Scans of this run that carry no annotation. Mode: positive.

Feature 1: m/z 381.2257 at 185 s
99.0317 <5>,
134.0944 <5>,
145.1071 <6>,
159.0789 <7>,
163.1153 <6>,
165.0919 <6>,
171.1138 <6>,
173.0954 <6>,
176.1125 <5>,
177.1179 <6>,
183.1171 <6>,
189.0938 <5>,
190.0882 <5>,
195.1141 <5>,
199.0266 <5>,
237.0860 <5>,
257.1647 <5>,
258.1217 <10>,
267.1330 <5>,
277.1381 <5>,
280.1704 <5>,
281.1206 <8>,
290.9550 <5>,
291.1446 <5>,
308.1052 <5>,
333.1266 <5>,
334.0960 <6>,
334.1360 <5>,
338.0688 <5>,
363.1479 <10>,
363.2186 <11>,
365.1704 <5>,
366.1976 <5>,
379.1226 <6>,
379.1962 <15>,
381.2202 <100>

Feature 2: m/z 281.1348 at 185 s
109.0666 <36>,
121.0677 <41>,
123.0810 <26>,
125.0990 <30>,
133.1064 <18>,
137.0991 <19>,
141.0394 <20>,
147.0733 <18>,
149.0924 <21>,
157.0588 <29>,
159.0808 <20>,
163.0774 <44>,
165.0866 <34>,
183.1048 <25>,
187.1123 <22>,
189.0941 <28>,
191.1424 <24>,
193.0628 <21>,
195.0336 <18>,
205.1257 <48>,
207.1063 <28>,
207.1461 <21>,
221.1234 <43>,
222.1252 <61>,
223.1364 <49>,
224.1475 <46>,
234.1298 <24>,
236.1432 <100>,
237.1500 <23>,
238.1264 <20>,
251.1584 <18>,
265.1333 <20>,
265.1536 <24>,
279.1191 <18>,
279.1582 <22>,
281.1338 <67>

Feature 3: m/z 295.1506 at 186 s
97.0683 <4>,
108.0467 <5>,
109.0596 <5>,
112.0731 <4>,
147.0793 <5>,
159.1075 <5>,
159.9628 <4>,
175.0925 <8>,
175.1155 <10>,
177.1033 <5>,
183.1090 <5>,
187.1074 <5>,
189.1085 <4>,
194.1163 <4>,
198.1273 <13>,
199.1343 <10>,
202.1302 <5>,
203.0958 <9>,
205.0864 <5>,
207.0991 <6>,
208.1013 <7>,
214.1251 <6>,
216.1016 <4>,
216.1265 <5>,
230.1097 <4>,
233.0959 <5>,
235.1297 <5>,
236.1258 <7>,
237.1159 <6>,
249.1502 <6>,
250.1491 <6>,
263.0977 <5>,
277.1399 <7>,
279.1633 <7>,
293.1293 <8>,
295.1493 <100>

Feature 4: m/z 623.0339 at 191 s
247.9362 <4>,
269.9371 <5>,
274.9352 <3>,
287.9454 <4>,
289.9482 <6>,
291.1550 <5>,
291.9384 <4>,
307.1466 <6>,
311.9540 <4>,
323.1448 <4>,
329.9627 <6>,
331.9546 <10>,
333.9517 <4>,
341.1887 <5>,
351.9592 <12>,
352.9455 <3>,
353.9515 <4>,
354.1120 <38>,
355.1159 <7>,
355.1557 <5>,
373.9645 <4>,
391.9680 <3>,
393.9727 <20>,
395.9691 <4>,
413.9772 <15>,
415.9695 <14>,
455.9877 <22>,
457.9889 <6>,
475.9928 <23>,
477.9907 <37>,
478.9822 <4>,
540.0065 <97>,
541.0082 <10>,
558.0137 <32>,
559.0138 <4>,
623.0316 <100>

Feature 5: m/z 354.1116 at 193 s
235.1347 <7>,
236.1431 <16>,
237.1467 <3>,
246.1259 <5>,
250.1591 <100>,
251.1634 <19>,
354.1119 <77>

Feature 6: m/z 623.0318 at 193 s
247.9336 <4>,
250.1589 <5>,
269.9408 <4>,
274.9314 <3>,
287.9462 <4>,
289.9417 <7>,
290.9305 <4>,
291.1557 <5>,
291.9381 <4>,
309.9485 <4>,
311.9467 <3>,
331.9481 <9>,
332.1265 <4>,
333.9558 <3>,
351.9575 <6>,
352.9388 <3>,
353.9526 <4>,
354.1132 <100>,
355.1153 <18>,
356.1106 <6>,
373.9691 <4>,
393.9721 <19>,
395.9622 <4>,
413.9313 <3>,
413.9766 <14>,
415.9734 <11>,
455.9867 <18>,
457.9857 <6>,
475.9904 <18>,
477.9905 <35>,
478.9707 <3>,
539.8851 <3>,
540.0076 <74>,
541.0072 <10>,
558.0153 <25>,
623.0336 <77>

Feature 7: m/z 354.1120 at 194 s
234.1263 <4>,
235.1351 <7>,
236.1422 <15>,
246.1245 <7>,
250.1586 <100>,
251.1621 <20>,
354.1115 <69>

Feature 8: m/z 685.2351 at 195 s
167.1060 <3>,
246.0467 <4>,
246.1163 <3>,
250.1046 <4>,
250.1725 <6>,
279.1585 <3>,
290.1605 <3>,
291.1516 <4>,
307.1504 <7>,
309.1654 <8>,
323.1507 <4>,
325.1666 <4>,
332.1448 <4>,
337.1400 <5>,
339.1786 <6>,
341.1900 <4>,
351.1786 <7>,
353.1757 <5>,
354.0094 <4>,
354.1128 <100>,
355.1181 <32>,
355.1576 <22>,
356.0663 <5>,
356.1067 <10>,
356.1524 <6>,
369.1889 <5>,
381.1047 <3>,
381.1460 <4>,
381.2242 <9>,
382.2149 <5>,
383.2167 <6>,
385.1512 <3>,
397.2198 <4>

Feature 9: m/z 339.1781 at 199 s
95.0531 <6>,
107.0819 <14>,
109.0656 <7>,
111.0866 <7>,
120.0761 <8>,
123.0416 <8>,
126.0221 <11>,
126.1155 <7>,
143.0777 <8>,
147.0966 <13>,
150.0894 <7>,
151.1126 <8>,
159.0937 <9>,
165.0803 <8>,
175.1104 <8>,
177.1210 <7>,
183.1040 <6>,
224.1499 <10>,
225.1087 <6>,
226.0856 <6>,
231.1381 <8>,
233.1033 <7>,
237.1434 <6>,
250.1425 <6>,
251.0998 <7>,
258.1228 <6>,
259.1330 <7>,
279.1407 <7>,
305.1348 <10>,
307.1502 <19>,
321.1663 <13>,
322.1792 <8>,
336.1648 <10>,
337.1559 <20>,
337.1936 <6>,
339.1787 <100>

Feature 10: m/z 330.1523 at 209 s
222.1260 <3>,
234.1272 <3>,
235.1334 <3>,
236.1445 <17>,
250.1583 <100>,
251.1625 <21>,
282.1357 <6>,
300.1392 <4>

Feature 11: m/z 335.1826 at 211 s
95.0559 <5>,
105.0311 <6>,
105.0670 <6>,
125.0642 <7>,
133.1011 <5>,
145.0997 <7>,
159.1162 <11>,
161.1017 <9>,
171.1120 <7>,
173.0752 <6>,
175.1118 <6>,
176.1106 <5>,
177.0623 <5>,
183.1109 <6>,
187.1216 <6>,
188.1056 <8>,
189.0823 <6>,
191.1025 <7>,
205.1286 <7>,
215.1237 <6>,
216.1356 <7>,
217.0905 <6>,
221.0828 <6>,
223.0844 <9>,
223.1459 <8>,
236.1140 <6>,
237.1526 <6>,
251.1524 <9>,
261.1477 <6>,
279.1550 <6>,
299.1208 <8>,
317.1375 <8>,
317.1663 <20>,
318.1795 <7>,
333.1434 <17>,
335.1811 <100>

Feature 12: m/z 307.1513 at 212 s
99.0451 <10>,
111.0663 <8>,
121.0655 <11>,
133.0987 <9>,
134.0989 <8>,
137.0964 <6>,
145.1011 <8>,
161.1008 <7>,
164.0840 <6>,
167.1086 <9>,
169.1070 <6>,
171.1225 <6>,
173.0955 <7>,
173.1256 <10>,
175.1109 <7>,
182.0919 <7>,
184.1083 <9>,
185.1248 <9>,
195.1039 <6>,
197.1184 <6>,
201.1695 <8>,
203.1085 <9>,
215.1090 <6>,
219.1363 <9>,
226.1273 <6>,
231.1726 <8>,
245.1156 <8>,
247.1402 <7>,
269.1716 <7>,
277.1326 <9>,
279.0790 <6>,
289.1304 <16>,
290.1472 <18>,
291.1654 <7>,
305.1314 <21>,
307.1491 <100>

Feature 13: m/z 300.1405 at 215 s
159.1055 <3>,
160.1131 <100>,
161.1146 <10>,
174.1306 <11>,
175.1332 <4>

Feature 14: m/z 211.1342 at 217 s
95.0476 <23>,
99.0431 <15>,
105.0727 <12>,
107.0723 <13>,
107.0846 <13>,
109.0474 <9>,
109.0669 <35>,
110.0880 <11>,
118.0732 <11>,
119.0328 <10>,
122.0609 <23>,
131.0880 <18>,
133.0369 <9>,
133.9657 <17>,
138.0550 <15>,
138.1246 <11>,
143.0787 <21>,
144.0813 <18>,
150.0589 <16>,
151.0805 <20>,
156.0749 <28>,
157.0903 <50>,
170.0958 <15>,
172.1118 <14>,
175.0647 <26>,
180.0791 <18>,
181.0900 <35>,
184.0753 <100>,
184.1109 <17>,
185.0601 <12>,
185.0858 <96>,
194.0966 <17>,
196.1040 <19>,
197.1150 <18>,
208.0862 <10>,
209.1115 <14>

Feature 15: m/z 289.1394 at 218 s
105.0688 <8>,
107.0554 <5>,
117.0520 <9>,
125.0592 <5>,
130.0716 <6>,
145.0997 <5>,
158.0951 <8>,
163.0760 <5>,
168.0818 <6>,
169.1104 <5>,
178.0831 <5>,
184.0727 <5>,
184.1069 <6>,
186.0852 <6>,
190.0040 <6>,
196.1139 <5>,
198.0890 <6>,
200.1085 <6>,
203.0665 <7>,
203.1041 <6>,
215.0851 <5>,
215.1064 <7>,
226.1271 <7>,
228.1337 <6>,
231.0892 <5>,
232.0953 <5>,
242.1074 <6>,
242.1553 <7>,
248.1455 <5>,
250.1549 <11>,
253.1816 <5>,
270.1770 <7>,
271.1609 <6>,
281.1417 <6>,
287.0821 <5>,
289.1410 <100>

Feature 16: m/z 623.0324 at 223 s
125.9915 <6>,
247.9361 <5>,
248.9804 <3>,
269.9360 <4>,
287.9492 <7>,
289.9402 <7>,
290.9294 <3>,
291.9398 <6>,
292.9317 <4>,
311.9446 <5>,
329.9567 <4>,
331.9529 <16>,
333.9565 <4>,
349.9636 <4>,
351.9600 <9>,
352.9440 <4>,
353.9530 <7>,
371.9669 <3>,
373.9700 <5>,
393.9697 <25>,
395.9656 <7>,
411.9843 <4>,
413.9756 <15>,
415.9734 <19>,
455.9874 <19>,
457.9912 <7>,
475.9933 <31>,
476.9914 <3>,
477.9900 <39>,
478.9752 <4>,
540.0035 <100>,
541.0114 <12>,
558.0167 <36>,
559.0242 <5>,
623.0320 <89>

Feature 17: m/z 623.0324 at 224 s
269.9379 <4>,
287.9460 <5>,
289.9455 <7>,
290.9264 <6>,
291.9424 <4>,
311.9477 <5>,
329.9553 <5>,
331.9559 <15>,
333.9489 <4>,
349.9550 <3>,
351.9582 <10>,
352.9475 <3>,
353.9551 <6>,
373.9686 <5>,
391.9731 <3>,
393.9674 <25>,
395.9662 <6>,
411.9757 <4>,
413.9764 <14>,
415.9696 <10>,
416.9628 <5>,
455.9866 <21>,
456.9855 <4>,
457.9832 <8>,
475.9936 <26>,
477.9901 <41>,
478.9907 <5>,
495.9936 <3>,
540.0076 <100>,
541.0103 <13>,
558.0164 <35>,
559.0228 <5>,
623.0332 <98>

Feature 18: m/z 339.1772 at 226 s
105.0355 <100>,
105.0701 <11>,
115.0734 <7>,
119.0832 <6>,
123.0422 <18>,
133.1028 <11>,
145.0980 <5>,
149.0988 <8>,
156.0870 <7>,
157.1029 <9>,
159.1126 <5>,
167.0683 <7>,
173.0914 <4>,
174.0951 <14>,
175.1023 <5>,
198.1236 <5>,
199.1131 <4>,
223.0736 <4>,
223.1364 <5>,
225.1188 <11>,
226.1222 <7>,
227.1325 <4>,
233.1138 <4>,
236.1355 <5>,
239.1290 <12>,
240.1297 <6>,
243.1837 <5>,
250.1626 <6>,
266.1692 <5>,
296.2096 <4>,
305.1468 <5>,
307.1464 <5>,
319.2198 <5>,
321.1726 <7>,
337.1186 <6>,
337.1665 <32>

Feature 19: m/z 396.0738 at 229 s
236.1422 <6>,
250.1577 <12>,
267.1060 <3>,
282.1301 <100>,
283.1331 <18>,
284.1328 <4>,
286.0681 <6>,
315.1099 <5>

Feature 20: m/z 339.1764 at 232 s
105.0346 <100>,
107.0878 <3>,
115.0758 <6>,
123.0417 <9>,
123.0798 <3>,
133.0996 <4>,
149.0960 <3>,
173.1081 <3>,
174.0912 <20>,
201.1031 <3>,
214.1174 <4>,
221.1145 <5>,
225.1075 <7>,
226.1216 <3>,
228.1431 <3>,
236.1423 <5>,
239.1265 <4>,
250.1590 <3>,
322.2116 <3>,
337.1516 <13>,
339.1789 <7>

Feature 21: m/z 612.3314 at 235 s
126.0241 <8>,
148.0062 <11>,
184.0733 <6>,
191.0997 <10>,
206.0498 <11>,
208.0666 <12>,
213.1621 <9>,
236.0609 <28>,
250.1134 <15>,
250.1597 <100>,
251.1692 <32>,
253.1924 <12>,
281.1501 <12>,
282.1302 <8>,
323.1848 <25>,
335.2362 <8>,
363.2178 <7>,
363.2656 <15>,
373.2556 <24>,
374.2505 <11>,
391.2609 <95>,
392.2234 <7>,
392.2624 <25>,
409.2698 <22>,
485.2907 <15>,
487.3066 <7>,
498.2707 <14>,
516.2696 <32>,
517.2758 <17>,
534.2898 <25>,
535.2909 <7>,
552.2950 <78>,
553.3014 <29>,
554.2955 <8>,
592.2729 <7>,
610.2808 <19>

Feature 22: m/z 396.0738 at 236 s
236.1431 <8>,
250.1583 <18>,
251.1631 <3>,
282.1301 <100>,
283.1330 <15>,
284.1306 <4>,
286.0691 <4>,
315.1106 <6>,
316.1179 <3>

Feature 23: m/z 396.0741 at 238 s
236.1430 <9>,
250.1588 <16>,
251.1613 <3>,
267.1069 <3>,
282.1296 <100>,
283.1337 <20>,
284.1282 <4>,
286.0712 <3>,
315.1084 <6>,
316.1187 <3>

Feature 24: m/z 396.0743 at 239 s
236.1426 <6>,
250.1585 <13>,
282.1297 <100>,
283.1339 <18>,
284.1287 <5>,
286.0718 <4>,
315.1088 <4>

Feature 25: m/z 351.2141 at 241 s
99.0424 <12>,
105.0716 <8>,
107.0878 <10>,
109.0639 <8>,
111.0816 <10>,
121.1027 <9>,
123.0802 <9>,
133.1025 <17>,
145.0989 <10>,
147.1180 <19>,
153.0771 <8>,
161.1343 <10>,
165.0783 <6>,
167.0863 <6>,
167.1076 <7>,
171.1070 <9>,
172.1214 <7>,
173.1320 <11>,
175.1136 <11>,
181.0921 <7>,
187.1124 <6>,
189.0914 <7>,
189.1269 <12>,
198.1289 <7>,
199.1416 <8>,
211.1406 <6>,
221.1177 <7>,
223.1447 <8>,
257.1516 <7>,
274.1536 <9>,
275.1623 <7>,
333.2006 <41>,
334.2032 <7>,
335.1733 <14>,
349.1916 <12>,
351.2099 <100>

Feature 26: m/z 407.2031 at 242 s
121.0999 <6>,
123.0422 <4>,
133.1025 <4>,
145.1031 <4>,
167.0594 <4>,
169.1047 <5>,
173.1337 <4>,
177.0868 <4>,
179.0473 <4>,
189.0888 <4>,
203.0599 <4>,
207.1014 <4>,
223.0884 <5>,
223.1436 <4>,
225.1098 <4>,
233.1161 <25>,
234.1226 <5>,
236.1464 <9>,
238.1490 <4>,
247.1354 <7>,
251.0797 <7>,
251.1264 <100>,
252.1316 <17>,
265.1099 <5>,
265.1418 <11>,
291.1581 <5>,
293.1291 <12>,
299.1667 <4>,
308.2046 <5>,
308.2415 <15>,
309.2317 <6>,
375.2158 <7>,
389.2026 <10>,
405.1417 <16>,
405.2129 <21>,
407.2029 <54>

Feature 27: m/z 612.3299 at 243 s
143.0862 <15>,
171.1146 <12>,
199.1419 <10>,
206.0429 <9>,
208.0641 <19>,
236.0577 <49>,
250.1585 <100>,
251.1646 <27>,
253.1564 <9>,
253.1942 <21>,
254.1945 <9>,
271.2010 <10>,
279.1970 <13>,
291.1500 <11>,
299.2417 <12>,
319.1909 <10>,
321.1633 <10>,
323.1847 <20>,
345.2632 <12>,
363.2615 <14>,
391.2581 <48>,
409.2866 <17>,
469.3118 <11>,
485.2867 <22>,
487.3073 <16>,
488.3174 <12>,
498.2664 <9>,
516.2798 <20>,
534.2776 <18>,
535.3041 <13>,
552.2955 <29>,
574.2911 <11>,
576.3091 <9>,
609.3065 <14>,
610.2637 <10>,
610.3047 <13>

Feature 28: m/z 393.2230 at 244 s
147.1056 <4>,
223.1375 <6>,
227.1089 <4>,
236.1433 <95>,
237.1444 <4>,
250.1587 <100>,
251.1687 <8>,
282.1305 <53>,
315.1068 <16>,
316.1225 <4>,
375.2131 <19>,
376.2195 <4>,
390.2174 <5>,
391.1740 <10>,
391.2139 <18>,
393.2226 <67>

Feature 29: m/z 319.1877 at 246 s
105.0714 <46>,
111.0824 <72>,
119.0842 <82>,
131.0874 <57>,
133.1027 <97>,
145.1015 <45>,
149.0987 <34>,
155.0821 <39>,
159.0843 <33>,
159.1121 <39>,
161.0648 <38>,
161.1026 <40>,
173.1323 <87>,
175.1134 <70>,
178.0734 <34>,
184.0824 <44>,
185.1163 <36>,
189.1174 <34>,
193.1230 <45>,
199.0737 <38>,
199.9858 <34>,
201.1371 <34>,
205.1538 <36>,
210.1272 <38>,
211.1459 <46>,
215.1440 <44>,
218.1569 <37>,
233.1169 <39>,
233.1516 <76>,
234.1590 <45>,
249.1704 <36>,
254.1056 <45>,
263.1311 <33>,
281.1928 <42>,
301.1790 <100>,
317.0777 <46>

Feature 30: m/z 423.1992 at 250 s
101.0628 <17>,
118.0623 <13>,
119.0883 <12>,
123.0432 <100>,
134.1084 <12>,
141.0592 <13>,
145.0997 <17>,
147.1114 <15>,
151.0387 <30>,
165.0909 <12>,
167.0681 <40>,
168.0694 <12>,
191.0767 <13>,
221.1190 <12>,
223.1009 <16>,
224.1429 <20>,
225.1002 <14>,
239.1637 <14>,
249.1541 <21>,
250.1574 <29>,
251.1209 <35>,
251.1604 <14>,
252.1244 <12>,
253.1027 <13>,
267.1017 <16>,
323.1504 <12>,
343.2198 <16>,
351.1979 <13>,
375.2449 <18>,
403.2448 <23>,
404.2433 <23>,
405.1835 <13>,
405.2182 <21>,
406.1955 <13>,
407.2434 <12>,
421.2444 <77>

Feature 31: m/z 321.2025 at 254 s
105.0715 <15>,
107.0878 <8>,
109.0685 <8>,
133.1040 <17>,
134.0596 <8>,
135.0828 <10>,
153.0439 <8>,
156.0901 <12>,
157.0996 <16>,
158.0996 <9>,
171.1110 <12>,
175.1119 <8>,
179.0900 <8>,
185.1308 <19>,
196.1175 <10>,
210.1306 <10>,
223.1352 <17>,
224.1082 <9>,
228.1458 <9>,
232.1235 <8>,
236.1443 <15>,
238.1614 <15>,
239.1185 <8>,
248.1396 <14>,
250.1564 <15>,
252.1794 <24>,
254.0970 <17>,
260.1350 <9>,
261.1370 <16>,
289.1646 <12>,
303.1433 <19>,
303.1884 <33>,
304.2067 <15>,
305.1709 <15>,
319.1559 <22>,
321.2028 <100>

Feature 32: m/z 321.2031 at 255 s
109.0722 <4>,
120.0920 <5>,
123.0787 <4>,
131.0835 <9>,
133.1020 <5>,
143.0866 <8>,
145.0991 <5>,
147.1185 <9>,
157.1048 <5>,
171.1227 <5>,
173.1020 <5>,
173.1369 <6>,
174.1320 <10>,
179.1107 <6>,
208.1072 <5>,
210.1260 <6>,
212.1449 <5>,
214.1164 <4>,
227.1524 <5>,
233.0793 <5>,
233.1224 <4>,
236.1493 <8>,
249.1466 <5>,
250.1591 <11>,
252.1680 <8>,
254.1031 <12>,
261.1133 <5>,
289.1443 <5>,
293.1797 <6>,
303.1501 <8>,
303.1873 <19>,
304.1592 <7>,
304.1983 <9>,
319.1512 <5>,
319.1841 <15>,
321.2050 <100>

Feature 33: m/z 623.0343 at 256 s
247.9287 <3>,
287.9485 <5>,
289.9410 <7>,
290.9294 <5>,
291.9375 <4>,
309.9437 <4>,
321.2103 <6>,
331.9533 <15>,
333.9400 <5>,
351.9590 <9>,
352.9469 <5>,
373.9605 <4>,
391.9699 <4>,
393.9712 <24>,
395.9642 <5>,
413.9764 <14>,
415.9750 <12>,
455.9891 <16>,
457.9763 <7>,
475.9940 <29>,
477.9901 <42>,
478.9897 <5>,
539.8901 <5>,
540.0056 <100>,
541.0051 <13>,
558.0142 <36>,
559.0102 <4>,
623.0321 <87>

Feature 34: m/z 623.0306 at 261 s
267.9410 <3>,
269.9362 <4>,
287.9498 <6>,
289.9430 <7>,
290.9269 <5>,
291.9413 <3>,
311.9465 <4>,
329.9549 <3>,
331.9531 <11>,
333.9512 <5>,
351.9574 <8>,
352.9478 <4>,
353.9574 <6>,
354.9443 <4>,
393.9699 <23>,
395.9704 <4>,
411.9772 <3>,
413.9756 <14>,
415.9737 <16>,
416.9674 <4>,
455.9874 <21>,
457.9830 <6>,
475.9936 <20>,
477.9910 <40>,
478.9869 <5>,
540.0070 <100>,
541.0085 <13>,
558.0173 <34>,
559.0233 <5>,
623.0325 <93>

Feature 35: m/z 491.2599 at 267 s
109.0668 <11>,
133.1095 <11>,
145.1030 <15>,
149.0962 <12>,
185.0885 <13>,
191.1050 <42>,
213.1622 <15>,
225.0931 <10>,
233.1215 <25>,
235.1255 <13>,
239.1836 <10>,
247.1226 <10>,
249.1382 <10>,
250.1616 <13>,
251.1226 <15>,
254.0842 <12>,
259.1325 <10>,
265.1378 <54>,
277.1398 <71>,
278.1498 <13>,
289.1430 <24>,
291.1555 <35>,
293.1709 <17>,
317.1604 <12>,
335.1801 <98>,
336.1805 <18>,
375.1887 <11>,
377.1962 <12>,
393.2162 <12>,
437.2886 <12>,
471.2851 <10>,
473.2445 <22>,
473.2861 <11>,
475.2471 <14>,
489.2499 <32>,
491.2581 <100>

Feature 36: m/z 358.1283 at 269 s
105.0690 <5>,
141.0640 <5>,
147.0909 <6>,
156.0833 <8>,
159.0820 <7>,
182.1032 <5>,
184.1154 <7>,
198.1223 <5>,
200.1432 <5>,
222.1300 <14>,
223.1344 <47>,
224.1408 <17>,
234.1255 <7>,
235.1369 <7>,
236.1425 <36>,
237.1530 <7>,
242.1535 <11>,
248.1499 <7>,
249.1525 <24>,
250.1601 <97>,
251.0952 <5>,
251.1629 <15>,
254.1570 <8>,
268.1147 <6>,
278.1578 <6>,
282.0926 <7>,
282.1298 <30>,
286.0731 <9>,
289.1377 <7>,
301.1369 <5>,
330.1711 <25>,
331.1555 <7>,
356.1392 <5>,
356.1985 <8>,
356.2520 <12>,
358.1277 <100>

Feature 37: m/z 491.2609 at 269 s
121.1027 <12>,
123.0416 <16>,
131.0827 <10>,
133.1023 <11>,
135.0828 <9>,
145.1039 <13>,
165.0946 <10>,
167.0958 <11>,
175.1171 <10>,
191.1040 <21>,
199.1530 <12>,
214.1298 <10>,
221.0765 <11>,
225.1041 <13>,
233.1191 <17>,
235.0963 <10>,
235.1409 <11>,
250.1609 <10>,
251.1192 <11>,
265.1437 <36>,
277.1387 <43>,
282.1519 <11>,
291.1596 <15>,
317.1723 <11>,
333.1563 <9>,
335.1825 <27>,
391.1934 <11>,
393.2206 <10>,
461.2748 <10>,
473.2236 <12>,
473.2505 <13>,
475.2577 <13>,
475.3045 <10>,
489.2201 <18>,
489.2824 <25>,
491.2591 <100>

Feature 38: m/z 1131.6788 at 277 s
502.2965 <8>,
504.3155 <36>,
505.3158 <15>,
506.3185 <3>,
520.1467 <3>,
520.3083 <100>,
521.3123 <34>,
522.3170 <23>,
523.3210 <8>,
538.3196 <72>,
539.3231 <25>,
540.3325 <25>,
541.3352 <6>,
556.3271 <20>,
557.3297 <7>,
558.3427 <7>,
574.3422 <9>,
578.3121 <7>,
580.3208 <4>,
596.3220 <5>,
699.3488 <5>

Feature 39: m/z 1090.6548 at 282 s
126.0219 <5>,
238.0744 <39>,
239.0726 <4>,
248.0968 <3>,
250.1057 <3>,
255.2081 <4>,
273.2159 <4>,
379.3022 <8>,
397.3094 <19>,
398.3091 <6>,
415.3150 <4>,
502.3008 <5>,
503.3014 <3>,
504.3127 <100>,
505.3157 <33>,
506.3170 <10>,
520.3069 <14>,
521.3073 <4>,
522.3234 <73>,
523.3287 <21>,
524.3276 <7>,
538.3249 <5>,
540.3344 <48>,
541.3378 <18>,
542.3409 <6>,
556.3282 <5>,
558.3449 <79>,
559.3474 <24>,
560.3503 <9>,
580.3261 <3>

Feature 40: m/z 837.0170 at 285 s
379.2991 <6>,
504.3129 <100>,
505.3163 <32>,
506.3135 <10>,
522.3232 <66>,
523.3255 <21>,
524.3242 <7>,
540.3336 <22>,
541.3367 <8>,
558.3438 <12>,
559.3496 <4>

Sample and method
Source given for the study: animalia
Instrument: maXis
Preparation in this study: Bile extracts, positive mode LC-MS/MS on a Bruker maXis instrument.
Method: positive mode LC-MS/MS, maXis
Material: bile
Project: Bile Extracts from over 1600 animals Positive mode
